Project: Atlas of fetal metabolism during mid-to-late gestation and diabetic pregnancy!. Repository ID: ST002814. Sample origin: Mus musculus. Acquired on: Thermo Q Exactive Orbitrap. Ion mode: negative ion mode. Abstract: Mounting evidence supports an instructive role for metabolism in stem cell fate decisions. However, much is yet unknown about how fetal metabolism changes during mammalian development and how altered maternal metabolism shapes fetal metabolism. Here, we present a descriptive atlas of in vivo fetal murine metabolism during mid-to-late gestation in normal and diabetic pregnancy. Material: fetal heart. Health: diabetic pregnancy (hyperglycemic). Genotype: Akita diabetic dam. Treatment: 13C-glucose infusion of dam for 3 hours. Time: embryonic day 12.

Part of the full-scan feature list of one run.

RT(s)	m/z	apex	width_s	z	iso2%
209	124.9994	2.8e5	41	-	-
209	153.0179	2.6e5	28	1	-
216	103.0386	7.5e6	13	-	-
216	110.9743	1.0e6	19	-	-
216	166.0166	7.9e5	13	1	-
219	134.0457	2.1e6	47	1	-
219	130.0495	3.9e5	47	-	-
219	142.0495	2.5e5	54	-	-
222	190.0708	2.8e5	51	1	10
225	89.0229	1.7e6	9	-	-
225	92.0328	5.3e5	13	-	-
225	104.0419	4.5e5	38	1	-
228	90.0262	8.3e5	9	-	-
228	181.0493	7.4e5	35	1	-
235	160.0601	6.0e5	44	1	-
235	196.0273	4.4e5	38	1	5
238	164.0703	3.8e6	22	1	-
238	178.0166	2.7e6	38	1	4
238	89.0200	3.8e5	38	-	-
241	89.0316	7.7e5	22	1	49
241	92.0423	2.8e5	26	-	-
244	92.0329	2.6e7	35	1	1
244	89.0134	7.4e5	16	1	3
244	89.0204	4.5e5	38	-	-
244	89.0317	3.7e5	32	1	102
244	187.0406	2.7e5	22	1	19
244	89.0288	2.6e5	25	1	19
247	89.0259	4.4e5	22	-	-
250	89.0229	6.8e7	29	1	10
250	135.0648	1.9e6	29	1	-
250	360.0703	1.1e6	41	1	3
254	89.0139	6.1e5	19	1	-
260	94.9791	8.4e5	546	-	-
260	89.0331	4.6e5	16	-	-
260	89.0263	2.7e5	38	-	-
263	89.0229	4.5e7	19	-	-
263	152.0008	2.0e6	19	1	4
266	130.0858	6.4e6	41	-	-
266	128.0338	1.2e6	38	1	3
270	306.0570	7.9e5	16	1	5
270	119.0335	3.0e5	48	-	-
273	217.0818	6.8e5	32	1	15
276	146.9645	2.5e6	25	-	-
276	273.0755	5.9e5	25	-	-
276	152.0086	2.5e5	25	-	-
279	131.0892	4.0e5	38	1	-
285	155.0084	6.3e5	35	1	-
288	144.0287	4.4e5	25	1	5
292	178.0708	4.4e5	32	1	-
292	139.0134	2.9e5	28	1	-
295	146.0445	2.9e6	25	1	72
298	126.9035	3.1e5	22	-	-
304	203.0814	1.8e6	29	1	-
304	124.9899	2.9e5	22	-	-
311	399.0813	1.5e7	22	1	3
311	221.0185	5.0e5	41	1	-
311	199.0657	2.8e5	22	-	-
314	199.0363	4.3e7	31	1	1
314	421.0633	6.7e5	31	1	4
314	75.0073	5.4e5	301	1	-
314	621.1077	5.2e5	22	1	4
317	410.1242	5.9e5	38	1	4
320	391.0636	3.3e6	19	1	3
320	383.0455	1.7e6	15	1	4
320	199.0697	2.8e5	50	-	-
324	191.0185	1.1e7	35	1	1
324	129.0178	4.5e6	35	1	1
326	242.0773	3.5e5	28	1	-
333	116.0703	4.7e6	25	1	-
333	376.1172	1.5e6	25	1	4
333	187.0963	9.3e5	28	1	-
333	124.0059	4.8e5	31	-	-
333	171.0649	3.7e5	35	1	-
342	243.0614	5.5e5	28	1	4
345	105.0179	3.3e5	25	1	-
345	149.0441	2.6e5	29	1	-
352	179.0337	1.4e6	32	1	-
358	114.0546	6.3e6	25	1	1
358	180.0654	2.9e6	22	1	-
358	202.0474	4.2e5	19	1	3
358	391.1534	4.2e5	19	1	-
358	270.0646	3.3e5	22	-	-
358	229.0472	3.2e5	22	1	-
358	383.1213	2.9e5	16	1	-
358	252.1081	2.6e5	22	1	-
361	135.0284	9.6e6	16	-	-
361	151.0597	3.2e5	23	1	-
364	139.0418	1.2e6	26	-	-
364	138.0384	5.6e5	23	-	-
364	137.0351	2.6e5	26	-	-
368	164.0373	3.5e5	20	-	-
371	133.0128	9.2e5	36	1	9
371	287.0513	9.0e5	23	1	3
371	103.0022	4.1e5	29	-	-
371	362.1017	2.7e5	23	1	-
374	163.0234	1.3e6	23	1	-
374	173.0918	8.5e5	23	1	-
377	222.0973	2.9e6	23	1	1
377	101.0229	1.8e6	23	1	-
377	220.1179	3.5e5	23	1	-
381	135.0284	2.6e7	30	1	1
381	173.0806	7.6e5	20	1	-
381	190.0133	5.9e5	26	-	-
381	197.0208	3.5e5	23	1	-
384	279.0521	5.0e5	17	1	-
384	315.0922	5.0e5	20	1	13
384	167.0197	2.9e5	26	1	-
387	271.0664	3.8e5	17	1	-
387	102.0546	2.6e5	29	-	-
390	196.0733	5.9e5	17	1	32
394	96.9683	5.9e6	26	1	37
394	215.0317	1.6e6	42	-	-
394	165.0391	1.1e6	45	1	3
394	246.0562	7.0e5	29	1	-
394	305.0440	6.6e5	26	1	5
394	217.0288	5.1e5	42	-	-
397	129.0179	3.2e6	29	1	1
397	191.0185	2.5e6	26	1	1
403	280.1030	2.5e6	19	1	18
403	115.0022	1.9e6	19	-	-
403	286.1231	1.2e6	22	1	25
403	250.0924	5.8e5	22	-	-
403	283.1130	3.7e5	19	1	-
403	256.1126	3.7e5	19	1	11
403	253.1025	2.5e5	22	-	-
407	217.0474	4.0e6	19	1	32
407	181.0705	1.2e6	22	1	9
407	223.0675	1.1e6	22	-	-
407	242.0331	6.0e5	19	1	-
407	225.0645	3.7e5	19	-	-
407	187.0906	3.3e5	22	-	-
407	220.0573	2.6e5	22	1	38
407	308.0979	2.6e5	19	1	-
410	245.0425	5.3e6	19	1	34
410	118.0495	4.7e6	22	1	1
410	248.0528	6.0e5	26	-	-
410	249.0558	3.2e5	19	-	-
410	157.0353	2.5e5	16	-	-
413	195.0498	5.1e6	23	1	1
413	275.0533	8.3e5	16	1	33
413	209.0655	4.6e5	19	1	-
413	328.1238	3.3e5	16	-	-
413	272.0616	2.9e5	16	-	-
416	115.0022	2.7e6	22	1	-
416	271.0033	9.7e5	16	-	-
416	221.0517	7.5e5	22	-	-
416	335.0942	3.7e5	41	-	-
416	216.0351	3.4e5	19	-	-
416	179.0337	2.5e5	25	1	-
419	334.0803	1.5e6	16	1	7
419	155.0083	3.5e5	25	-	-
419	306.0856	3.3e5	16	1	-
419	126.0099	3.0e5	13	-	-
423	364.0909	9.1e5	28	1	7
423	79.9554	6.9e5	10	-	-
426	123.9906	1.8e6	22	1	5
426	624.0640	5.4e5	25	1	21
426	749.0786	4.0e5	25	1	32
426	159.0648	4.0e5	25	-	-
426	874.0932	3.6e5	19	1	30
429	249.0212	1.6e7	22	1	9
429	124.0213	1.8e6	18	1	5
429	499.0497	1.3e6	25	1	16
429	124.0010	1.1e6	19	-	-
429	124.0096	1.0e6	31	1	104
429	124.0151	5.9e5	15	-	-
429	124.0417	5.8e5	15	-	-
429	124.0119	4.9e5	25	-	-
429	123.9965	4.4e5	22	-	-
429	123.9980	3.3e5	28	-	-
429	163.9985	2.8e5	28	-	-
429	124.0133	2.5e5	28	-	-
432	124.0058	1.8e8	28	1	5
432	318.0948	5.8e6	22	1	2
432	125.0092	3.8e6	28	-	-
432	171.0050	3.2e6	22	1	-
432	381.1090	1.8e6	18	1	4
432	125.0053	1.2e6	28	1	14
432	79.9554	1.1e6	18	-	-
432	130.0495	6.5e5	22	1	-
432	125.0029	5.2e5	25	1	-
432	256.0947	5.2e5	25	-	-
432	197.0208	3.9e5	25	-	-
432	506.1230	2.8e5	22	1	-
435	124.0200	1.6e6	12	1	5
435	123.9683	6.4e5	18	-	-
435	124.0243	5.3e5	25	-	-
438	88.0389	5.4e6	18	1	4
438	304.0698	3.8e6	28	1	5
438	310.0900	2.0e6	28	1	4
438	124.0014	9.9e5	25	-	-
438	91.0490	8.7e5	22	-	-
438	190.0132	3.5e5	28	-	-
438	242.0507	3.0e5	22	1	-
438	336.0961	2.5e5	22	-	-
441	130.0607	2.7e6	22	1	-
441	124.0220	1.0e6	9	-	-
441	123.9922	7.4e5	25	-	-
441	124.0430	5.0e5	18	-	-
441	113.0229	4.6e5	34	-	-
441	373.1239	2.8e5	28	1	23
441	505.1045	2.6e5	18	-	-
444	89.0229	9.3e5	47	1	10
444	179.0548	7.8e5	31	-	-
444	92.0330	4.3e5	37	-	-
444	185.0749	4.2e5	34	-	-
444	270.0757	3.9e5	22	1	23
444	119.0335	3.8e5	57	-	-
444	270.0646	3.6e5	28	-	-
444	71.0124	2.8e5	53	-	-
447	145.0604	1.6e7	22	1	7
447	346.0546	3.2e6	25	1	3
447	131.0447	2.9e6	25	1	5
447	662.0999	2.2e6	25	1	8
447	108.0110	1.3e6	22	-	-
447	325.1241	8.5e5	19	-	-
447	288.0750	5.2e5	19	1	18
447	331.1442	4.7e5	19	1	-
447	471.0687	4.4e5	25	1	-
447	127.0498	4.2e5	25	-	-
447	326.1276	3.3e5	19	-	-
447	540.0519	3.0e5	22	1	-
447	327.1309	3.0e5	19	-	-
447	787.1143	2.7e5	25	1	13
447	148.0704	2.7e5	25	1	-
450	121.0280	4.4e6	31	1	-
450	311.1086	3.0e5	19	1	19
450	294.0949	2.7e5	19	-	-
450	236.0766	2.5e5	28	1	26
454	165.0179	2.5e7	28	1	1
454	431.0896	1.1e6	18	1	7
454	154.0607	8.6e5	46	1	-
454	266.0874	4.7e5	25	-	-
454	411.0734	2.8e5	18	1	23
454	272.1075	2.6e5	22	-	-
457	218.0658	8.6e5	25	-	-
457	221.0759	2.6e5	25	-	-
460	146.0444	3.1e7	12	-	-
460	149.0544	1.1e6	12	1	-
460	104.0338	7.9e5	12	-	-
460	326.1081	2.6e5	18	-	-
463	306.0756	7.6e6	24	1	4
463	289.0695	2.2e6	27	1	3
463	291.0762	7.4e5	27	-	-
463	168.0232	5.0e5	27	-	-
463	593.1420	2.7e5	18	1	26
463	152.5331	2.6e5	24	-	-
466	286.0594	1.4e7	27	1	19
466	292.0795	7.1e6	27	1	4
466	166.0166	1.1e6	27	-	-
466	263.0084	5.7e5	24	-	-
466	145.0492	3.6e5	27	-	-
466	341.1076	2.5e5	21	1	-
469	188.0551	1.1e6	24	1	7
469	110.9837	6.6e5	12	-	-
469	161.0441	5.7e5	65	-	-
469	231.0612	5.4e5	24	1	-
469	469.1243	3.3e5	21	1	21
472	214.0474	3.2e6	21	1	1
472	104.0338	1.5e6	18	-	-
472	261.0720	6.0e5	21	1	9
472	146.0253	5.0e5	28	-	-
472	146.0390	3.8e5	18	-	-
472	146.0380	3.7e5	18	-	-
472	146.0651	3.4e5	15	-	-
472	130.0405	3.2e5	18	-	-
472	145.9976	2.6e5	21	-	-
475	146.0443	5.5e7	18	-	-
475	147.0478	1.4e7	24	-	-
475	148.0511	1.0e7	24	-	-
475	149.0544	2.1e6	18	-	-
475	128.0338	2.0e6	24	-	-
475	102.0545	1.2e6	24	-	-
475	329.1108	1.0e6	18	1	21
475	200.0552	6.2e5	21	-	-
475	150.0578	4.5e5	21	1	-
475	129.0372	4.4e5	24	-	-
475	115.0021	4.4e5	15	-	-
475	103.0579	3.7e5	24	-	-
475	225.0635	3.7e5	21	-	-
475	152.0103	2.8e5	21	-	-
478	244.0582	1.1e7	21	1	1
478	96.9681	7.8e6	21	-	-
478	182.0574	2.6e6	21	1	-
478	110.9837	9.3e5	16	-	-
478	78.9576	6.5e5	21	-	-
478	122.9837	5.4e5	21	-	-
478	74.0233	3.7e5	22	-	-
478	146.0233	3.1e5	19	-	-
484	115.0022	5.1e5	19	-	-
484	114.0181	3.0e5	22	-	-
487	132.0287	2.8e7	25	-	-
487	174.0394	2.7e7	22	1	6
487	133.0321	7.8e6	25	1	13
487	134.0354	4.0e6	25	-	-
487	130.0495	5.1e5	22	1	52
487	160.0600	4.7e5	22	1	-
487	166.0278	4.6e5	22	-	-
487	315.0949	3.4e5	22	-	-
493	131.0335	7.5e5	25	1	9
493	134.0456	3.8e5	29	1	24
493	287.0489	3.5e5	16	-	-
497	147.0285	4.2e6	45	-	-
497	129.0179	2.5e6	35	1	1
497	181.0130	3.8e5	35	1	-
500	191.0184	5.5e6	35	1	1
500	166.0529	1.3e6	29	-	-
500	166.0132	1.1e6	42	-	-
500	171.0050	1.0e6	19	1	4
500	487.0983	5.3e5	19	1	4
500	87.0073	3.4e5	38	1	-
500	558.0623	2.8e5	19	1	-
500	111.0072	2.4e5	35	-	-
503	209.0291	2.4e6	32	1	-
503	80.9732	4.5e5	19	-	-
503	429.0566	2.9e5	19	1	-
506	401.0560	7.2e5	19	1	4
506	419.0667	5.3e5	19	1	28
506	383.0456	3.8e5	19	1	4
510	166.0530	1.3e6	36	-	-
510	323.0275	1.0e6	19	1	7
513	606.0724	5.8e6	19	1	17
513	210.0275	3.0e6	16	1	1
513	298.0229	1.1e6	29	1	4
513	316.0333	9.9e5	25	1	4
513	302.5327	7.9e5	19	2	-
513	612.0923	5.8e5	19	1	19
513	175.0235	3.2e5	22	-	-
513	611.0888	2.5e5	19	-	-
516	117.0179	3.9e6	19	1	5
516	613.1378	2.7e5	19	1	12
516	148.0318	2.6e5	45	-	-
519	243.0266	3.3e5	19	1	-
519	426.0210	2.5e5	22	1	-
522	314.0179	4.2e5	29	1	7
525	78.9576	5.5e5	26	-	-
525	182.0083	3.9e5	36	1	-
529	140.0103	1.0e7	23	1	1
529	281.0301	1.5e6	19	1	2
532	145.0128	2.6e6	20	-	-
532	101.0229	6.4e5	23	-	-
532	146.0162	5.8e5	20	-	-
532	303.0120	4.7e5	23	1	-
532	147.0196	4.0e5	17	-	-
532	161.9924	2.7e5	27	-	-
535	333.0583	8.7e5	17	1	3
535	194.9957	3.2e5	20	-	-
539	103.0022	1.0e6	20	1	-
542	203.0662	3.6e5	17	1	-
542	320.0742	2.6e5	17	1	-
546	179.0549	3.3e6	21	1	1
546	445.0517	1.4e6	17	1	4
549	133.0128	1.8e7	21	-	-
549	134.0161	5.0e6	24	1	14
549	135.0195	2.6e6	21	-	-
552	115.0023	1.7e6	20	-	-
552	259.0217	1.1e6	27	1	20
552	189.0504	7.8e5	20	1	5
552	265.0419	3.9e5	27	-	-
552	116.0056	2.9e5	20	-	-
552	262.0318	2.5e5	27	-	-
556	165.0180	9.5e6	20	1	1
556	121.0280	1.6e6	106	-	-
559	289.0322	4.5e5	20	-	-
566	135.0284	7.2e6	31	1	1
566	207.0135	4.3e6	24	1	-
566	571.0659	3.9e5	21	1	12
569	565.0458	1.1e6	21	1	30
569	181.0130	6.7e5	24	1	-
569	124.0059	3.9e5	24	-	-
569	404.0127	3.2e5	17	1	-
569	568.0558	3.1e5	21	1	-
573	195.9909	1.1e6	21	1	4
576	362.0498	2.6e5	17	1	8
583	259.0217	2.8e6	17	1	20
583	265.0419	1.0e6	17	-	-
583	262.0318	6.8e5	17	1	20
583	198.9872	3.2e5	21	1	-
597	166.0530	1.4e6	61	-	-
597	303.0826	5.3e5	21	1	-
604	88.9865	3.2e5	10	-	-
607	200.9851	7.3e5	17	1	4
611	633.1252	7.4e5	17	1	9
611	289.0671	6.1e5	17	1	-
611	209.0291	4.0e5	23	1	-
614	611.1428	5.6e6	20	1	10
614	305.0679	1.2e6	20	2	-
617	88.9866	1.2e7	19	1	1
617	200.9641	9.0e5	13	1	-
617	110.9685	4.8e5	16	-	-
617	220.9385	4.3e5	16	-	-
621	96.9586	1.2e6	10	-	-
624	208.9362	2.5e5	16	-	-
627	138.9692	9.5e5	16	1	-
630	194.9263	6.6e6	13	-	-
630	96.9586	6.3e6	14	-	-
630	216.9083	8.0e5	17	-	-
630	196.9221	5.7e5	13	-	-
630	98.9544	3.3e5	20	-	-
634	118.9406	5.3e5	27	-	-
